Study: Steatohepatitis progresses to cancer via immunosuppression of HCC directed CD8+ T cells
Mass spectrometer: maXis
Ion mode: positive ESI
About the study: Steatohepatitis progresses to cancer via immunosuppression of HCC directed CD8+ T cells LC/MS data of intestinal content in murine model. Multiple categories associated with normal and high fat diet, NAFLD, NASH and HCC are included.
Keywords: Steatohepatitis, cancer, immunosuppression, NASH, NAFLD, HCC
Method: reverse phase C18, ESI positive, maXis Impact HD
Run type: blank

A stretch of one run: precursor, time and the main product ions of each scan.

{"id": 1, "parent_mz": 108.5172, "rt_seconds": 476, "msms": [[78.001, 549], [87.002, 1000], [105.015, 873], [105.031, 676]]}

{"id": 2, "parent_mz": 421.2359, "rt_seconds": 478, "msms": [[146.982, 136], [208.122, 113], [230.889, 119], [246.155, 113], [321.147, 317], [326.933, 96], [335.071, 109], [339.222, 140], [357.239, 130], [421.238, 1000]]}

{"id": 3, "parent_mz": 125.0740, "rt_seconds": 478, "msms": [[84.960, 1000], [96.043, 210], [108.049, 295], [115.963, 181], [116.972, 324], [125.070, 400]]}

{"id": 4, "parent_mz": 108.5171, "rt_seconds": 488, "msms": [[77.998, 533], [87.003, 1000], [96.005, 458], [105.022, 327]]}

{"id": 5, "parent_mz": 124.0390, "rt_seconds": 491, "msms": [[113.961, 129], [124.039, 1000]]}

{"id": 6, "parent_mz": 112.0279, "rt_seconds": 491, "msms": [[79.002, 234], [81.011, 325], [88.004, 792], [93.021, 345], [97.009, 173], [98.015, 223], [99.021, 289], [100.014, 305], [102.052, 213], [112.030, 1000]]}

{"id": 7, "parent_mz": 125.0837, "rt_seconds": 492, "msms": [[80.049, 386], [84.958, 1000], [96.044, 313], [102.035, 337], [102.965, 313], [110.974, 313], [111.028, 398], [115.029, 470]]}

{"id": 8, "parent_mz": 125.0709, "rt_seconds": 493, "msms": [[84.957, 660], [99.021, 264], [102.971, 308], [115.961, 209], [125.072, 1000]]}

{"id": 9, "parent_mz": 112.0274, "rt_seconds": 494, "msms": [[75.008, 266], [89.001, 216], [90.013, 259], [97.011, 338], [98.016, 266], [100.014, 230], [100.073, 252], [109.016, 396], [110.017, 223], [112.029, 1000]]}

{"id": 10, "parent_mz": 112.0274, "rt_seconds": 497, "msms": [[78.998, 138], [88.004, 291], [93.022, 146], [97.008, 712], [98.017, 154], [100.014, 185], [106.004, 154], [106.019, 260], [109.019, 339], [112.028, 1000]]}

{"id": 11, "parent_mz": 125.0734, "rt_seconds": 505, "msms": [[83.058, 155], [84.957, 1000], [102.954, 238], [108.057, 393], [115.961, 262], [125.070, 869]]}

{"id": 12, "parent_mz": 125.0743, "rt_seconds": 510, "msms": [[83.060, 236], [84.958, 827], [102.963, 173], [125.072, 1000]]}

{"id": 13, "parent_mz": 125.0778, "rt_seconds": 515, "msms": [[81.049, 414], [84.958, 362], [107.059, 483], [116.973, 1000]]}

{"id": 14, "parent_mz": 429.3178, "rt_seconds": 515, "msms": [[121.099, 94], [205.054, 82], [208.970, 85], [228.114, 77], [336.118, 91], [337.860, 97], [360.923, 114], [362.914, 85], [382.153, 77], [429.322, 1000]]}

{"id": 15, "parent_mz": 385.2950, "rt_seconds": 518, "msms": [[86.032, 78], [136.936, 95], [137.044, 85], [290.866, 108], [293.110, 85], [317.201, 82], [329.200, 163], [354.990, 98], [383.325, 82], [385.291, 1000]]}

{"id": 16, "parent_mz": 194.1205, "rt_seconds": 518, "msms": [[126.972, 86], [130.049, 125], [134.885, 79], [135.042, 335], [136.044, 92], [151.938, 109], [152.120, 99], [153.088, 72], [176.974, 72], [194.119, 1000]]}

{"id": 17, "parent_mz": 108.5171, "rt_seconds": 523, "msms": [[77.996, 219], [87.004, 1000], [97.000, 325]]}

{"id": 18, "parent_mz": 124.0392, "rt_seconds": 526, "msms": [[123.057, 91], [123.093, 86], [124.039, 1000], [124.086, 332]]}

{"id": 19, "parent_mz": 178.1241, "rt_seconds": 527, "msms": [[91.052, 76], [97.988, 71], [119.050, 188], [130.998, 68], [133.101, 57], [137.086, 66], [155.973, 57], [159.011, 79], [178.125, 1000]]}

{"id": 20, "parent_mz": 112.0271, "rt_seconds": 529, "msms": [[84.013, 308], [88.003, 273], [97.008, 1000], [98.017, 487], [98.947, 205], [100.014, 803], [107.023, 530], [109.020, 291], [110.016, 205], [112.026, 453]]}

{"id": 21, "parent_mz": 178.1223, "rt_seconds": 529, "msms": [[119.048, 140], [120.056, 88], [131.000, 220], [134.012, 100], [135.924, 152], [148.003, 164], [149.012, 76], [158.012, 72], [168.098, 92], [178.125, 1000]]}

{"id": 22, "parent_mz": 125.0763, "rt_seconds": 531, "msms": [[80.048, 104], [84.958, 454], [107.060, 123], [115.965, 239], [116.974, 393], [125.072, 1000]]}

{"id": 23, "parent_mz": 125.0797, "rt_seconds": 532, "msms": [[83.058, 355], [84.042, 183], [84.957, 1000], [116.945, 247], [116.973, 623], [118.971, 172]]}

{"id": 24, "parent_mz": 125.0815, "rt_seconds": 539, "msms": [[80.048, 200], [82.980, 190], [84.050, 260], [84.957, 1000], [102.970, 210], [105.006, 370], [107.056, 330], [125.078, 950]]}

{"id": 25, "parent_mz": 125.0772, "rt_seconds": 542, "msms": [[80.050, 274], [84.958, 1000], [115.962, 337], [116.970, 505], [123.018, 316]]}

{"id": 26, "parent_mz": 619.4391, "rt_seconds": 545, "msms": [[219.215, 54], [232.008, 54], [313.211, 54], [361.321, 52], [364.871, 65], [394.014, 69], [416.259, 56], [435.196, 104], [457.196, 58], [619.437, 1000]]}

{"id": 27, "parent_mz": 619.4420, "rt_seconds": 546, "msms": [[123.084, 37], [209.131, 37], [272.064, 37], [437.356, 43], [454.953, 64], [493.759, 36], [520.349, 40], [616.542, 38], [617.390, 36], [619.437, 1000]]}

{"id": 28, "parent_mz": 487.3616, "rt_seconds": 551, "msms": [[158.964, 28], [247.984, 27], [266.046, 34], [313.273, 63], [321.873, 23], [383.051, 24], [385.226, 24], [444.825, 24], [456.230, 23], [487.362, 1000]]}

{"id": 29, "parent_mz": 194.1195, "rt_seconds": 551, "msms": [[120.084, 165], [135.044, 356], [149.014, 113], [152.085, 107], [152.999, 96], [167.019, 87], [169.948, 133], [172.984, 81], [185.128, 116], [194.120, 1000]]}

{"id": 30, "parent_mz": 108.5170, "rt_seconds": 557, "msms": [[87.001, 1000], [96.012, 983], [105.035, 576]]}

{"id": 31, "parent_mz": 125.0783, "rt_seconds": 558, "msms": [[80.048, 340], [83.061, 258], [84.959, 165], [85.085, 340], [107.033, 196], [114.041, 155], [125.076, 1000]]}

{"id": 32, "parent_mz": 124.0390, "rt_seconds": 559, "msms": [[84.055, 60], [84.958, 46], [100.030, 74], [115.958, 26], [124.041, 1000]]}

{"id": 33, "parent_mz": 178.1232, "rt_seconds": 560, "msms": [[84.957, 52], [92.053, 72], [98.975, 59], [119.054, 138], [125.963, 74], [131.001, 106], [135.056, 59], [135.922, 57], [149.011, 59], [178.125, 1000]]}

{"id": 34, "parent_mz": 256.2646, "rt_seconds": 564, "msms": [[88.077, 89], [140.996, 89], [153.983, 71], [170.885, 93], [223.954, 99], [224.153, 74], [230.081, 77], [237.140, 93], [243.861, 89], [256.267, 1000]]}

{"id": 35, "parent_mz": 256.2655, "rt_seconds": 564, "msms": [[81.067, 63], [125.032, 80], [128.017, 106], [132.961, 69], [173.019, 95], [175.001, 66], [203.998, 89], [228.909, 72], [229.132, 75], [256.268, 1000]]}

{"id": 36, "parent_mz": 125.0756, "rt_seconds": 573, "msms": [[85.049, 347], [108.910, 408], [115.019, 653], [115.964, 1000], [116.975, 857]]}

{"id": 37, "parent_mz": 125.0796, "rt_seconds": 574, "msms": [[80.050, 842], [84.043, 368], [96.044, 421], [102.971, 368], [115.952, 526], [116.973, 1000], [122.004, 561]]}

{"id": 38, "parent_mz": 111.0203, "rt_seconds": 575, "msms": [[77.994, 152], [87.004, 438], [88.001, 1000], [89.003, 263], [96.001, 129], [97.006, 369], [99.013, 138], [100.013, 521], [106.016, 281], [109.021, 304]]}

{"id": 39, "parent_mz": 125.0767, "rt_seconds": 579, "msms": [[84.958, 1000], [102.966, 365], [106.066, 377], [116.972, 400], [117.959, 224]]}

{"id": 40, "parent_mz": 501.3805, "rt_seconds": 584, "msms": [[88.111, 49], [188.982, 60], [226.938, 56], [318.172, 51], [328.660, 61], [361.191, 49], [472.500, 56], [495.945, 49], [498.286, 101], [501.378, 1000]]}

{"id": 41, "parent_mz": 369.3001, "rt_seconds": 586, "msms": [[174.997, 89], [195.000, 89], [236.942, 142], [270.910, 86], [295.943, 78], [309.235, 108], [339.275, 83], [354.979, 78], [355.079, 75], [369.297, 1000]]}

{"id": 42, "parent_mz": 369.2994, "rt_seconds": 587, "msms": [[162.908, 56], [207.041, 83], [257.035, 64], [312.934, 70], [323.846, 64], [353.049, 62], [357.221, 56], [366.254, 59], [367.145, 56], [369.300, 1000]]}

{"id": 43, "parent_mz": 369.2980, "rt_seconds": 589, "msms": [[141.075, 123], [158.961, 83], [231.092, 120], [314.766, 87], [337.222, 87], [342.836, 80], [343.899, 94], [367.203, 116], [367.244, 94], [369.297, 1000]]}

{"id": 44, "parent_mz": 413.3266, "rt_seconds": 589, "msms": [[120.985, 69], [135.013, 87], [237.217, 75], [249.253, 82], [302.803, 98], [345.211, 67], [348.127, 67], [362.767, 64], [363.268, 72], [413.327, 1000]]}

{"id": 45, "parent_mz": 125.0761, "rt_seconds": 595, "msms": [[78.030, 109], [84.960, 267], [115.962, 723], [116.964, 356], [125.079, 1000]]}

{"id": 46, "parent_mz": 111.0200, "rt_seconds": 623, "msms": [[78.998, 361], [87.002, 129], [88.002, 145], [91.980, 125], [97.009, 1000], [97.040, 122], [98.008, 289], [100.012, 350], [106.015, 224], [109.021, 228]]}

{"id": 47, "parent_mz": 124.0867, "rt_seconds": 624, "msms": [[84.956, 64], [107.063, 49], [115.962, 32], [124.089, 1000]]}

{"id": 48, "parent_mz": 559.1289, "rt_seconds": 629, "msms": [[118.922, 72], [150.044, 75], [157.988, 83], [223.072, 131], [263.183, 91], [355.074, 160], [373.108, 208], [447.121, 109], [554.470, 85], [559.133, 1000]]}

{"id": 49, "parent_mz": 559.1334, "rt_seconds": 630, "msms": [[223.062, 62], [225.046, 112], [286.031, 54], [298.089, 63], [357.064, 87], [370.175, 52], [371.095, 66], [372.091, 54], [447.129, 104], [559.133, 1000]]}

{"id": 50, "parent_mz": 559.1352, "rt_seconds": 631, "msms": [[179.027, 86], [185.083, 75], [223.064, 132], [224.069, 77], [225.113, 94], [286.014, 71], [315.283, 84], [373.101, 96], [376.069, 75], [559.131, 1000]]}

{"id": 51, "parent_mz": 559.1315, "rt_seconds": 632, "msms": [[82.944, 49], [200.122, 62], [223.065, 83], [226.054, 52], [301.063, 57], [336.931, 65], [357.063, 50], [373.094, 55], [540.334, 49], [559.135, 1000]]}

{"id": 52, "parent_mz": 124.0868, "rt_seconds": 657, "msms": [[101.949, 32], [124.087, 1000]]}

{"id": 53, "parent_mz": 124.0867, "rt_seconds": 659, "msms": [[96.042, 42], [124.087, 1000]]}

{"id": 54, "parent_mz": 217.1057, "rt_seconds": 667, "msms": [[94.899, 71], [133.931, 151], [134.959, 76], [148.935, 88], [151.945, 126], [155.938, 92], [175.033, 105], [177.001, 80], [192.962, 193], [217.108, 1000]]}

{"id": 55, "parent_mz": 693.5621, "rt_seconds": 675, "msms": [[109.101, 85], [184.075, 90], [274.253, 76], [285.246, 101], [313.282, 94], [331.303, 76], [632.501, 76], [633.500, 88], [634.524, 101], [693.568, 1000]]}

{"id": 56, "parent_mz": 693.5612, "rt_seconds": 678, "msms": [[101.096, 73], [226.941, 51], [300.257, 63], [354.828, 96], [521.442, 53], [551.508, 88], [655.154, 49], [690.548, 51], [691.428, 53], [693.564, 1000]]}

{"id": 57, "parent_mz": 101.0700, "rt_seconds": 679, "msms": [[98.007, 91], [101.071, 1000]]}

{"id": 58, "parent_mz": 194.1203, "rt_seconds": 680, "msms": [[120.082, 52], [133.085, 52], [135.043, 121], [153.140, 52], [153.953, 52], [169.001, 124], [170.944, 65], [170.987, 52], [177.025, 52], [194.119, 1000]]}

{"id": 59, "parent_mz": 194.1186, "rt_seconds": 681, "msms": [[135.044, 651], [176.081, 98], [194.121, 1000]]}

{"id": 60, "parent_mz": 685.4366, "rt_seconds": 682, "msms": [[101.072, 67], [234.217, 78], [313.269, 65], [349.127, 69], [462.817, 71], [542.294, 71], [548.213, 60], [682.659, 80], [683.642, 119], [685.434, 1000]]}

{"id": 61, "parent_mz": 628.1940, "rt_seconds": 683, "msms": [[207.034, 220], [223.063, 270], [285.011, 207], [297.083, 169], [299.065, 273], [355.073, 462], [356.073, 281], [371.104, 1000], [372.104, 396], [445.128, 275]]}

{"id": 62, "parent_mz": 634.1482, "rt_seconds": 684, "msms": [[190.998, 106], [223.066, 166], [224.071, 99], [226.051, 97], [301.056, 91], [358.069, 86], [372.106, 133], [373.107, 91], [374.098, 133], [634.147, 1000]]}

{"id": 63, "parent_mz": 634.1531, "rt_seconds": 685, "msms": [[209.033, 118], [223.071, 143], [227.038, 81], [301.062, 123], [373.101, 219], [374.104, 248], [446.125, 92], [448.106, 88], [631.411, 94], [634.150, 1000]]}

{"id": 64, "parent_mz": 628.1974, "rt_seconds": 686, "msms": [[223.064, 646], [225.045, 562], [266.999, 282], [281.055, 356], [285.011, 319], [299.063, 422], [321.327, 444], [355.071, 841], [371.102, 1000], [372.104, 332]]}

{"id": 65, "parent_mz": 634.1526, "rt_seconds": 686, "msms": [[225.039, 92], [226.069, 69], [344.020, 80], [358.072, 80], [359.066, 96], [373.097, 88], [374.108, 127], [631.424, 101], [631.587, 74], [634.154, 1000]]}

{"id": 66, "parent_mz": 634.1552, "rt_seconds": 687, "msms": [[227.119, 72], [287.007, 80], [317.063, 81], [357.081, 78], [358.070, 64], [374.094, 65], [488.783, 62], [630.617, 125], [632.634, 104], [634.149, 1000]]}

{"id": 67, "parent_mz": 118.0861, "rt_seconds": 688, "msms": [[94.939, 56], [118.086, 1000]]}

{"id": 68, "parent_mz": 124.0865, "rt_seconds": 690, "msms": [[83.052, 21], [124.087, 1000]]}

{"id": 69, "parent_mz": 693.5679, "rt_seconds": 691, "msms": [[156.096, 40], [167.033, 54], [175.092, 39], [348.893, 47], [363.294, 54], [621.943, 50], [659.470, 38], [659.506, 38], [691.567, 50], [693.564, 1000]]}

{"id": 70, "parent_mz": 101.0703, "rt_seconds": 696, "msms": [[98.007, 151], [101.071, 1000]]}

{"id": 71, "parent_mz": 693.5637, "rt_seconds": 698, "msms": [[127.038, 46], [230.991, 55], [348.792, 51], [353.270, 75], [354.265, 52], [399.008, 86], [544.560, 82], [649.001, 47], [691.465, 55], [693.569, 1000]]}

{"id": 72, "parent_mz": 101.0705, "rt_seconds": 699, "msms": [[100.072, 21], [100.512, 104], [101.070, 1000]]}

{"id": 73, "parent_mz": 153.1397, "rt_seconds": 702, "msms": [[112.086, 73], [124.964, 76], [127.983, 116], [153.141, 1000]]}

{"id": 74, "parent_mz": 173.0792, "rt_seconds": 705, "msms": [[110.976, 74], [130.059, 233], [144.100, 124], [151.942, 173], [165.970, 114], [169.949, 129], [173.080, 1000]]}

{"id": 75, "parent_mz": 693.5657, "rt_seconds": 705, "msms": [[111.117, 67], [190.897, 60], [282.284, 62], [299.254, 67], [551.497, 73], [553.580, 105], [564.291, 62], [601.508, 77], [691.456, 88], [693.564, 1000]]}

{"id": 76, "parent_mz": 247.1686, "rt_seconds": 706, "msms": [[86.956, 193], [107.964, 78], [124.086, 1000], [125.089, 99], [190.147, 91], [191.099, 91], [225.018, 95], [235.900, 86], [240.871, 119], [247.167, 391]]}

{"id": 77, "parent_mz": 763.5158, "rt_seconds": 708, "msms": [[101.070, 1000], [102.073, 53], [184.075, 553], [185.078, 187], [627.531, 155], [759.584, 88], [760.587, 133], [761.579, 72], [761.619, 58], [763.521, 53]]}

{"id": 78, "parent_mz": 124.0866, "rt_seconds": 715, "msms": [[123.068, 17], [123.092, 98], [124.037, 170], [124.086, 1000]]}

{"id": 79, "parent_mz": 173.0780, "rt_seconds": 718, "msms": [[130.061, 224], [133.933, 75], [143.978, 64], [151.946, 56], [153.965, 73], [155.966, 73], [156.072, 47], [173.078, 1000]]}

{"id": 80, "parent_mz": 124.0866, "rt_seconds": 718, "msms": [[115.961, 14], [124.087, 1000]]}

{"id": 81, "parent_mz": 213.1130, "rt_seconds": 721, "msms": [[96.919, 53], [121.867, 67], [130.086, 312], [131.090, 101], [133.928, 111], [145.077, 125], [153.150, 87], [173.108, 101], [213.112, 1000]]}

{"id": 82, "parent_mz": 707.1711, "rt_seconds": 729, "msms": [[184.073, 214], [286.009, 117], [299.071, 216], [341.002, 93], [357.071, 113], [360.034, 103], [361.030, 142], [373.100, 147], [663.457, 161], [707.166, 1000]]}

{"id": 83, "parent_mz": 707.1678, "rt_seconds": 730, "msms": [[223.063, 132], [225.053, 62], [355.070, 73], [357.072, 67], [371.097, 99], [372.108, 139], [373.099, 131], [447.117, 79], [663.447, 59], [707.171, 1000]]}

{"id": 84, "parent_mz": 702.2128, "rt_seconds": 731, "msms": [[184.075, 441], [223.065, 700], [225.041, 431], [299.061, 748], [355.071, 755], [356.072, 607], [371.104, 1000], [372.102, 348], [429.094, 414], [445.123, 634]]}

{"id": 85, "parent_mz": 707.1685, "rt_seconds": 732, "msms": [[184.076, 179], [298.084, 115], [299.071, 100], [355.067, 92], [357.065, 86], [371.100, 154], [373.106, 142], [607.393, 87], [663.453, 80], [707.168, 1000]]}

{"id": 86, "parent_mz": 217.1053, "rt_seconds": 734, "msms": [[80.946, 110], [82.946, 92], [90.975, 92], [111.034, 145], [133.925, 136], [153.938, 219], [170.156, 101], [199.087, 136], [215.262, 114], [217.106, 1000]]}

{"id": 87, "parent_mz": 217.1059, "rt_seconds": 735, "msms": [[92.902, 59], [117.964, 127], [134.928, 81], [135.925, 105], [151.941, 226], [153.937, 127], [169.948, 77], [174.952, 81], [192.968, 56], [217.106, 1000]]}

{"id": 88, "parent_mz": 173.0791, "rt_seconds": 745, "msms": [[110.915, 76], [130.059, 146], [133.928, 62], [158.031, 111], [158.092, 38], [161.968, 87], [173.082, 1000]]}

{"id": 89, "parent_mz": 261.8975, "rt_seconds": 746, "msms": [[115.961, 778], [117.941, 1000], [122.060, 916], [135.970, 889], [163.048, 1000], [190.992, 750], [201.058, 833], [230.855, 861], [240.873, 833], [257.899, 805]]}

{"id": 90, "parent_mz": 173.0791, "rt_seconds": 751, "msms": [[130.062, 117], [131.065, 129], [133.931, 77], [151.942, 105], [173.080, 1000]]}

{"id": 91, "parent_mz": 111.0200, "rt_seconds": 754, "msms": [[78.997, 344], [83.996, 197], [88.003, 907], [97.007, 1000], [98.004, 432], [98.999, 224], [100.011, 437], [106.013, 377], [109.019, 443], [111.023, 312]]}

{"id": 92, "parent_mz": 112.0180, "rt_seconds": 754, "msms": [[78.998, 469], [84.995, 113], [88.003, 871], [89.999, 184], [97.009, 1000], [98.008, 557], [100.013, 146], [106.014, 324], [107.013, 94], [109.018, 440]]}

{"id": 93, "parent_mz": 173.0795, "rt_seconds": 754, "msms": [[130.065, 194], [133.907, 66], [173.081, 1000]]}

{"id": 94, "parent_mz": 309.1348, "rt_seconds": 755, "msms": [[90.978, 310], [156.079, 133], [168.039, 151], [181.173, 118], [241.912, 133], [242.844, 136], [248.084, 136], [297.943, 125], [307.126, 114], [309.135, 1000]]}

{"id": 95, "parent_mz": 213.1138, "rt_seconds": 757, "msms": [[130.085, 485], [153.085, 50], [159.016, 71], [167.069, 84], [173.099, 100], [197.111, 105], [213.113, 1000]]}

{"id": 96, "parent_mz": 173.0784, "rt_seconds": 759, "msms": [[130.065, 141], [130.931, 60], [131.848, 57], [132.001, 72], [133.931, 129], [149.042, 101], [151.942, 115], [173.080, 1000]]}

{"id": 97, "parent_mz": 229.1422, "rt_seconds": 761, "msms": [[80.948, 52], [90.976, 94], [107.059, 70], [115.960, 44], [117.957, 41], [119.976, 43], [174.106, 43], [186.980, 106], [190.978, 57], [229.143, 1000]]}

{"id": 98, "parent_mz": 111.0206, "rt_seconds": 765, "msms": [[78.997, 264], [88.004, 1000], [89.001, 383], [91.008, 132], [97.008, 762], [98.006, 586], [100.016, 185], [101.012, 141], [106.016, 489], [109.018, 568]]}

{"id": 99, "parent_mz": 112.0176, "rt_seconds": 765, "msms": [[79.001, 244], [88.004, 670], [89.002, 439], [97.009, 1000], [98.006, 715], [100.014, 950], [101.009, 285], [106.015, 416], [109.020, 285], [110.014, 276]]}

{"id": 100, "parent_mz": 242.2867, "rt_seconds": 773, "msms": [[125.031, 132], [184.891, 81], [196.972, 98], [199.124, 68], [201.119, 90], [218.036, 94], [230.876, 154], [234.902, 73], [238.882, 90], [242.289, 1000]]}

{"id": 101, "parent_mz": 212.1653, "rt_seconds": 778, "msms": [[98.987, 583], [152.051, 1000], [172.114, 861], [195.101, 528]]}

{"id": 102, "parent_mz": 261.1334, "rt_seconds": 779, "msms": [[90.972, 153], [148.035, 104], [164.969, 69], [216.124, 124], [261.132, 1000]]}

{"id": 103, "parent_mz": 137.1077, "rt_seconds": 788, "msms": [[80.946, 94], [116.969, 107], [137.107, 1000]]}

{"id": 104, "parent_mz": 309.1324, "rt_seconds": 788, "msms": [[82.942, 135], [90.973, 292], [140.907, 130], [184.891, 251], [211.087, 184], [212.926, 130], [213.064, 179], [242.849, 242], [307.212, 135], [309.129, 1000]]}

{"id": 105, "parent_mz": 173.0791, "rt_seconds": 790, "msms": [[130.059, 54], [132.101, 73], [173.080, 1000]]}

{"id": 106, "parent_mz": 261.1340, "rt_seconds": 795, "msms": [[90.976, 625], [125.025, 260], [128.056, 298], [147.078, 212], [160.133, 260], [243.120, 173], [243.889, 539], [244.880, 212], [251.907, 231], [261.130, 1000]]}

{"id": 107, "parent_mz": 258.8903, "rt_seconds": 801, "msms": [[80.948, 32], [90.975, 1000], [167.975, 23], [190.020, 41], [190.896, 25], [228.894, 25], [233.906, 29], [233.992, 23], [257.089, 28], [257.139, 141]]}

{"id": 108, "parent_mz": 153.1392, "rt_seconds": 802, "msms": [[124.080, 83], [153.139, 1000]]}

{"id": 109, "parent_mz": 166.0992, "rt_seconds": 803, "msms": [[80.942, 100], [81.069, 138], [118.060, 172], [121.104, 109], [124.089, 326], [125.071, 113], [126.100, 125], [147.094, 121], [149.083, 113], [166.102, 1000]]}

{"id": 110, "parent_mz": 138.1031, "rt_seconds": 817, "msms": [[80.948, 558], [88.943, 101], [111.054, 146], [138.105, 1000]]}

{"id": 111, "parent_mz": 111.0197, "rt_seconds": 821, "msms": [[84.993, 337], [88.004, 1000], [91.010, 292], [97.009, 258], [98.007, 404], [106.012, 416], [108.049, 124]]}

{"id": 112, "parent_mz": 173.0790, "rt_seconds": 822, "msms": [[80.949, 48], [128.104, 80], [130.061, 48], [133.926, 44], [151.941, 44], [156.077, 56], [169.953, 41], [173.080, 1000]]}

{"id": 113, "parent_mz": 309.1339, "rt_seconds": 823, "msms": [[123.118, 194], [140.908, 102], [175.024, 68], [238.042, 73], [241.896, 83], [268.151, 83], [288.840, 78], [307.127, 184], [307.262, 112], [309.131, 1000]]}

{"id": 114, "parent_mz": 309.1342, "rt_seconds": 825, "msms": [[90.976, 101], [106.952, 101], [107.968, 109], [140.908, 161], [141.984, 105], [158.964, 141], [172.981, 242], [245.233, 129], [307.185, 109], [309.134, 1000]]}

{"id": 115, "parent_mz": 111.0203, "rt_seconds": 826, "msms": [[78.996, 553], [88.003, 1000], [97.008, 434], [100.009, 368], [106.015, 329]]}

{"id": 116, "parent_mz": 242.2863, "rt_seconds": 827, "msms": [[107.966, 51], [130.967, 74], [161.109, 115], [175.035, 88], [184.895, 166], [185.090, 106], [186.121, 101], [201.998, 92], [203.144, 97], [242.288, 1000]]}

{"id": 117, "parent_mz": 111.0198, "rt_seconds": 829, "msms": [[88.003, 197], [92.999, 157], [97.010, 1000], [100.013, 329], [106.015, 197], [109.016, 112]]}

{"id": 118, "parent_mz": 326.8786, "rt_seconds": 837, "msms": [[90.975, 1000], [135.007, 232], [158.964, 536], [159.117, 133], [188.099, 171], [192.877, 118], [208.893, 114], [233.860, 147], [240.882, 114], [325.116, 114]]}
